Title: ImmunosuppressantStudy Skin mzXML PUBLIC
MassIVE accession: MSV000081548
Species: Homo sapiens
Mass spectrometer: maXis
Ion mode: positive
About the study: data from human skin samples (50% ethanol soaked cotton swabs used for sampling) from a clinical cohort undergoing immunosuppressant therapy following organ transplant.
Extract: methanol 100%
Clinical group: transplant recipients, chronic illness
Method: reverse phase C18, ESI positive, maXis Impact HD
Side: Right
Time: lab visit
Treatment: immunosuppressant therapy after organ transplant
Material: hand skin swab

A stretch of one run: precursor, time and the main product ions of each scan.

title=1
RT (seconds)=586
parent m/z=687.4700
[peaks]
• 117.0909 — 30
• 175.1331 — 19
• 203.1261 — 10
• 361.2245 — 9
• 371.2386 — 11
• 389.2500 — 17
• 401.2292 — 11
• 402.2292 — 10
• 403.2426 — 23
• 409.2657 — 10
• 431.2763 — 45
• 432.2793 — 9
• 447.2952 — 15
• 458.2903 — 11
• 467.3063 — 21
• 467.8123 — 11
• 496.8275 — 11
• 506.3348 — 11
• 525.3473 — 18
• 554.3834 — 11
• 563.3788 — 11
• 564.3844 — 10
• 621.4178 — 13
• 679.4604 — 13
• 685.4388 — 15
• 685.4891 — 36
• 685.5179 — 21
• 687.4713 — 100
//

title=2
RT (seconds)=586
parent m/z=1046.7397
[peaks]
• 115.1148 — 15
• 173.1548 — 49
• 214.1536 — 11
• 231.1987 — 22
• 233.1745 — 10
• 243.1709 — 7
• 262.1689 — 6
• 283.2585 — 8
• 289.2364 — 7
• 301.2167 — 9
• 309.2831 — 8
• 313.1946 — 6
• 330.7508 — 8
• 333.2072 — 6
• 371.2432 — 15
• 387.2686 — 10
• 427.2960 — 8
• 445.3129 — 10
• 485.3409 — 9
• 487.3188 — 7
• 543.3948 — 6
• 545.3745 — 9
• 1017.6866 — 6
• 1043.7183 — 7
• 1043.7676 — 8
• 1044.2662 — 15
• 1044.7598 — 12
• 1046.7365 — 100
//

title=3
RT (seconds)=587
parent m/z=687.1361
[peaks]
• 117.0922 — 11
• 157.1024 — 6
• 283.2719 — 7
• 345.2040 — 5
• 371.2419 — 7
• 375.2098 — 6
• 385.2384 — 5
• 389.2476 — 13
• 401.2301 — 6
• 401.2718 — 6
• 403.2450 — 15
• 431.2791 — 16
• 438.2854 — 6
• 447.2936 — 15
• 467.3125 — 7
• 488.3235 — 6
• 505.3387 — 10
• 525.3488 — 6
• 554.3718 — 6
• 563.3762 — 14
• 564.3792 — 5
• 621.4224 — 8
• 622.4230 — 6
• 679.4585 — 9
• 684.5388 — 9
• 685.4391 — 14
• 685.5075 — 15
• 687.1361 — 100
//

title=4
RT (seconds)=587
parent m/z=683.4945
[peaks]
• 87.0439 — 31
• 117.0909 — 44
• 175.1343 — 42
• 203.1279 — 26
• 233.1758 — 29
• 234.1742 — 24
• 244.1665 — 27
• 313.1991 — 29
• 342.2188 — 24
• 380.2508 — 28
• 380.7570 — 22
• 389.2488 — 58
• 409.7727 — 21
• 438.2865 — 45
• 447.2914 — 100
• 467.3047 — 44
• 496.3315 — 23
• 496.8372 — 41
• 505.3393 — 82
• 525.3554 — 37
• 525.8502 — 23
• 563.3735 — 23
• 564.3705 — 31
• 621.4161 — 43
• 679.4630 — 66
• 680.4628 — 23
• 681.4735 — 29
• 681.5189 — 31
//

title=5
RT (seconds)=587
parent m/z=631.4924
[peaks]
• 115.0757 — 5
• 159.1168 — 5
• 209.0822 — 3
• 211.1346 — 3
• 217.1178 — 4
• 227.2021 — 5
• 255.2399 — 4
• 268.1061 — 4
• 283.2618 — 4
• 294.1775 — 3
• 303.1633 — 3
• 305.1731 — 10
• 307.1744 — 4
• 313.2825 — 3
• 317.1703 — 8
• 319.1865 — 17
• 345.2393 — 11
• 346.2452 — 9
• 347.2203 — 100
• 348.2257 — 21
• 349.2307 — 4
• 353.2086 — 4
• 439.2896 — 4
• 496.3362 — 6
• 583.3727 — 4
• 629.4694 — 11
• 629.5191 — 7
• 631.4955 — 33
//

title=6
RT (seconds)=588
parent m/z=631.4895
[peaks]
• 227.1972 — 4
• 305.1757 — 7
• 319.1899 — 4
• 345.2046 — 4
• 345.2389 — 7
• 346.2488 — 6
• 347.2187 — 100
• 348.2228 — 20
• 349.2284 — 5
• 629.5015 — 7
• 631.4901 — 21
//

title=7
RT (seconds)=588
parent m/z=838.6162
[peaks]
• 87.0440 — 37
• 99.0816 — 48
• 117.0905 — 82
• 157.1237 — 72
• 173.1546 — 49
• 175.1349 — 62
• 186.1217 — 40
• 233.1758 — 65
• 380.2445 — 34
• 389.2517 — 52
• 438.2825 — 88
• 447.2934 — 62
• 467.3085 — 100
• 496.3360 — 36
• 496.8204 — 35
• 505.3355 — 75
• 525.8585 — 65
• 554.3717 — 73
• 555.3799 — 41
• 563.3759 — 67
• 583.3891 — 76
• 612.9128 — 42
• 621.4227 — 81
• 641.4406 — 39
• 679.4576 — 90
• 737.4969 — 81
• 795.5430 — 100
• 796.5428 — 37
//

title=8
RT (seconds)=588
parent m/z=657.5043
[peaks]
• 133.1014 — 6
• 151.1036 — 5
• 161.0985 — 5
• 175.1448 — 5
• 195.0990 — 5
• 196.1097 — 4
• 263.1248 — 6
• 283.2610 — 4
• 295.8938 — 4
• 315.1583 — 5
• 317.1719 — 100
• 317.2357 — 6
• 318.1771 — 25
• 343.1905 — 5
• 343.2235 — 4
• 345.1976 — 11
• 347.2158 — 17
• 359.2216 — 8
• 361.2357 — 34
• 362.2333 — 7
• 371.2185 — 9
• 373.2314 — 7
• 375.2526 — 6
• 496.3286 — 5
• 515.4040 — 4
• 654.5322 — 6
• 655.5115 — 11
• 657.5047 — 34
//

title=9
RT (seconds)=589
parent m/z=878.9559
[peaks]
• 117.0913 — 54
• 175.1346 — 33
• 186.1360 — 38
• 233.1753 — 39
• 283.2630 — 100
• 389.2508 — 31
• 438.2885 — 38
• 447.2946 — 59
• 448.2970 — 38
• 464.8346 — 31
• 496.3277 — 75
• 525.3461 — 89
• 554.3646 — 55
• 563.3767 — 55
• 584.3926 — 31
• 612.4014 — 48
• 612.9112 — 36
• 621.4154 — 58
• 641.9326 — 34
• 670.4525 — 37
• 679.4581 — 62
• 699.9811 — 44
• 728.4820 — 34
• 737.4996 — 73
• 795.5414 — 44
• 796.5499 — 47
• 875.6580 — 42
• 876.6443 — 56
//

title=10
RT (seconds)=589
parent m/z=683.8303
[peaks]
• 87.0445 — 51
• 117.0913 — 90
• 175.1310 — 41
• 203.1261 — 45
• 233.1768 — 46
• 244.1793 — 45
• 313.1920 — 49
• 329.2087 — 36
• 342.7250 — 42
• 359.2117 — 37
• 361.2400 — 40
• 380.7476 — 37
• 385.2342 — 100
• 387.2478 — 49
• 389.2476 — 51
• 410.2695 — 44
• 429.2900 — 36
• 438.2818 — 50
• 438.8013 — 38
• 447.2908 — 87
• 467.3102 — 64
• 505.3353 — 62
• 525.3611 — 88
• 563.3792 — 79
• 621.4262 — 48
• 622.4238 — 47
• 679.4585 — 100
• 680.4545 — 54
//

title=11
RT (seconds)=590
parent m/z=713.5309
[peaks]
• 399.2124 — 4
• 401.2285 — 100
• 402.2320 — 19
• 403.2379 — 7
• 429.2638 — 6
• 431.2747 — 8
• 711.5198 — 7
• 713.5304 — 46
//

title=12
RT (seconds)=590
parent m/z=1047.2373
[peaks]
• 99.0811 — 15
• 101.0953 — 11
• 115.1133 — 15
• 117.0908 — 20
• 159.1407 — 7
• 173.1528 — 43
• 175.1297 — 8
• 185.1331 — 9
• 231.1954 — 13
• 233.1738 — 14
• 289.2365 — 18
• 301.2184 — 9
• 329.2280 — 10
• 347.2778 — 8
• 371.2346 — 12
• 387.2726 — 8
• 429.2825 — 11
• 485.3470 — 15
• 617.3989 — 8
• 661.4557 — 8
• 707.4405 — 7
• 738.4971 — 7
• 1043.7140 — 9
• 1044.2573 — 15
• 1044.7542 — 25
• 1045.3062 — 10
• 1045.7261 — 9
• 1047.2402 — 100
//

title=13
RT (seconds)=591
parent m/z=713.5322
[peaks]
• 153.0893 — 4
• 401.2287 — 100
• 402.2322 — 28
• 403.2377 — 4
• 427.2400 — 3
• 429.2554 — 9
• 430.2621 — 4
• 431.2748 — 12
• 711.5115 — 4
• 711.5571 — 5
• 713.5301 — 38
//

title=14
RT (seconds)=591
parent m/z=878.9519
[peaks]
• 99.0808 — 34
• 117.0911 — 54
• 175.1322 — 40
• 186.1202 — 34
• 233.1775 — 56
• 273.1894 — 37
• 283.2635 — 32
• 291.2195 — 35
• 313.1967 — 39
• 409.2676 — 40
• 437.2804 — 32
• 438.2854 — 70
• 447.2877 — 42
• 467.3070 — 30
• 468.3156 — 35
• 496.3304 — 100
• 505.3351 — 51
• 525.3478 — 57
• 555.3707 — 32
• 563.3794 — 50
• 583.3879 — 43
• 583.8923 — 40
• 595.3937 — 35
• 679.4563 — 38
• 728.4965 — 31
• 737.4981 — 50
• 795.5384 — 59
• 853.5895 — 35
//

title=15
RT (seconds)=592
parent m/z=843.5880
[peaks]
• 117.0901 — 11
• 173.1534 — 18
• 283.2637 — 17
• 313.2000 — 9
• 371.2393 — 10
• 380.2421 — 10
• 389.2516 — 9
• 409.2652 — 9
• 438.2831 — 10
• 439.2852 — 10
• 443.3547 — 9
• 467.8162 — 9
• 487.3213 — 10
• 496.3276 — 14
• 496.8314 — 9
• 525.3477 — 13
• 525.8497 — 12
• 583.8900 — 11
• 621.4114 — 8
• 670.9536 — 10
• 737.5010 — 10
• 795.5377 — 9
• 796.5427 — 9
• 840.6330 — 14
• 841.2266 — 10
• 841.5830 — 65
• 841.9115 — 92
• 843.5873 — 100
//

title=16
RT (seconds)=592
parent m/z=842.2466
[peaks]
• 99.0817 — 13
• 117.0921 — 21
• 173.1531 — 19
• 186.1242 — 21
• 231.1960 — 14
• 283.2605 — 43
• 380.2420 — 23
• 389.2494 — 20
• 409.2633 — 16
• 409.7634 — 14
• 438.2869 — 29
• 447.2943 — 19
• 467.3097 — 29
• 496.3283 — 27
• 505.3311 — 14
• 506.3397 — 16
• 525.3511 — 26
• 554.3725 — 19
• 563.3781 — 14
• 583.3900 — 14
• 612.4088 — 13
• 621.4128 — 19
• 679.4568 — 15
• 737.5014 — 17
• 796.5448 — 14
• 838.6290 — 22
• 839.6320 — 21
• 842.2454 — 100
//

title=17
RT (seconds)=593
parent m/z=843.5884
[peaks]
• 117.0908 — 9
• 173.1538 — 6
• 174.1562 — 6
• 186.1235 — 6
• 283.2623 — 28
• 284.2663 — 9
• 313.2021 — 7
• 380.2477 — 8
• 389.2490 — 9
• 429.2881 — 6
• 447.2913 — 7
• 467.3067 — 13
• 467.8091 — 6
• 496.3244 — 7
• 496.8299 — 7
• 525.3426 — 6
• 525.8550 — 7
• 529.3217 — 5
• 554.3670 — 12
• 554.8656 — 7
• 583.3881 — 11
• 679.4595 — 6
• 737.5063 — 7
• 840.6117 — 7
• 841.4872 — 7
• 841.5818 — 57
• 841.9117 — 100
• 843.5878 — 54
//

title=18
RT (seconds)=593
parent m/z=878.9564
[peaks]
• 117.0911 — 55
• 175.1348 — 95
• 186.1233 — 55
• 233.1727 — 100
• 389.2534 — 60
• 409.2697 — 59
• 438.2868 — 50
• 438.7929 — 46
• 447.2898 — 78
• 467.3121 — 72
• 467.8072 — 76
• 496.3282 — 56
• 505.3349 — 53
• 525.3433 — 47
• 525.8524 — 62
• 554.8726 — 83
• 563.3752 — 51
• 583.3917 — 75
• 612.4147 — 66
• 621.4219 — 61
• 641.4324 — 69
• 641.9327 — 80
• 679.4581 — 63
• 728.4896 — 59
• 729.4981 — 46
• 737.5023 — 85
• 795.5443 — 51
• 853.5881 — 77
//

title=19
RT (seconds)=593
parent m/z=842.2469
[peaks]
• 117.0912 — 14
• 173.1530 — 28
• 233.1739 — 23
• 283.2622 — 66
• 284.2666 — 19
• 380.2443 — 13
• 389.2496 — 23
• 409.2647 — 19
• 409.7722 — 15
• 438.2872 — 16
• 447.2964 — 17
• 467.3088 — 31
• 496.3263 — 18
• 505.3328 — 26
• 525.3504 — 29
• 525.8564 — 18
• 554.3696 — 28
• 555.3760 — 12
• 563.3764 — 16
• 583.3904 — 20
• 583.8984 — 15
• 621.4131 — 18
• 641.4288 — 13
• 679.4583 — 15
• 737.5044 — 16
• 795.5394 — 25
• 839.6376 — 13
• 842.2493 — 100
//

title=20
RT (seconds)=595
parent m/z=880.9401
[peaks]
• 115.0746 — 22
• 117.0905 — 22
• 157.1206 — 15
• 175.1292 — 28
• 233.1735 — 16
• 389.2516 — 19
• 438.2919 — 22
• 438.7890 — 22
• 447.2953 — 13
• 467.3080 — 16
• 467.8069 — 19
• 496.3321 — 14
• 496.8362 — 20
• 505.3408 — 13
• 525.3557 — 22
• 525.8450 — 13
• 554.3734 — 33
• 554.8718 — 17
• 583.3898 — 19
• 612.9118 — 22
• 621.4172 — 15
• 641.4316 — 15
• 641.9296 — 20
• 642.4258 — 20
• 737.4963 — 22
• 853.5795 — 20
• 878.6602 — 17
• 880.9386 — 100
//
